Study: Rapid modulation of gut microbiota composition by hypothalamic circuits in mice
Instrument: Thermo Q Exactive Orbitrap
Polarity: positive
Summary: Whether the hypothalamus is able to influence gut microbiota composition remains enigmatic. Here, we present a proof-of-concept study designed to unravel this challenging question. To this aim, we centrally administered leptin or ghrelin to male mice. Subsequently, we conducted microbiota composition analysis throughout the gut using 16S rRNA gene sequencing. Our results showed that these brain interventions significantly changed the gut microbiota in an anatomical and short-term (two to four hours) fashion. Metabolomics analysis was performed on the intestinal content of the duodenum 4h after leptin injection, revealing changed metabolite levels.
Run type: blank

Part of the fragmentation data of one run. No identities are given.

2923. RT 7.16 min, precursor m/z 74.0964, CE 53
Peak m/z:
74.0965, 56.0499
rel. int.:
999, 94

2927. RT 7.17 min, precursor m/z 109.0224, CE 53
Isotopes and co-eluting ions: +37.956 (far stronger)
Peak m/z:
84.1291, 97.8421, 106.1604, 57.9733
rel. int.:
999, 927, 882, 781

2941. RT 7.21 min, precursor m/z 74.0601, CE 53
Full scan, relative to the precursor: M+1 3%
Peak m/z:
74.0602, 56.0498
rel. int.:
999, 5

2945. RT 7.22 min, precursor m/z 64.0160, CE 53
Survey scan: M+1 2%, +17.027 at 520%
Peak m/z:
64.0185
rel. int.:
999

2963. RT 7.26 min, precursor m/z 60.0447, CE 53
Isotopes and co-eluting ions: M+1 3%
Peak m/z:
60.0447, 60.0811, 59.9945
rel. int.:
999, 541, 8

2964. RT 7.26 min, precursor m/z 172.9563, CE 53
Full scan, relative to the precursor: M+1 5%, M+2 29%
Peak m/z:
90.9035, 92.0039, 116.0933, 67.9108, 81.0437
rel. int.:
999, 673, 666, 624, 563

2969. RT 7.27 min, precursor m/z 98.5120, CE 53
Peak m/z:
57.0451, 81.0448, 56.0499, 62.9383
rel. int.:
999, 427, 343, 248

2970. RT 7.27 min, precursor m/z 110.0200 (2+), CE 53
Peak m/z:
82.0526, 83.0603, 70.0654, 94.5471, 56.0497, 62.2433, 185.3126, 55.7524, 65.2994, 52.8803
rel. int.:
999, 838, 696, 584, 546, 491, 482, 431, 424, 382

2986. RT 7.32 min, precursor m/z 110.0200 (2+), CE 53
Peak m/z:
87.0042, 113.9638, 69.0449, 131.9745, 98.5121, 96.0091, 72.9374, 83.0603, 110.0200, 138.4301, 92.0042, 60.7682, 92.2419, 60.8018, 80.4723, 59.5880
rel. int.:
999, 881, 587, 533, 504, 368, 335, 325, 283, 214, 212, 194, 184, 183, 172, 171

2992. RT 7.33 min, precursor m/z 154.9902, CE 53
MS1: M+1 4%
Peak m/z:
114.0918, 92.0008, 72.9370, 95.0605, 85.8844, 80.8995
rel. int.:
999, 687, 543, 507, 382, 382

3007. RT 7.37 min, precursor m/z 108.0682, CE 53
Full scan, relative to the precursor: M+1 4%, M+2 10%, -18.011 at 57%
Peak m/z:
75.4044, 105.2399, 56.7456, 56.1416
rel. int.:
999, 864, 813, 772

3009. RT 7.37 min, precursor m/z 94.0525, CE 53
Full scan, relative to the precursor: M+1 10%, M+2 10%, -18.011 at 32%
Peak m/z:
52.0185, 92.0004, 67.3605
rel. int.:
999, 652, 487
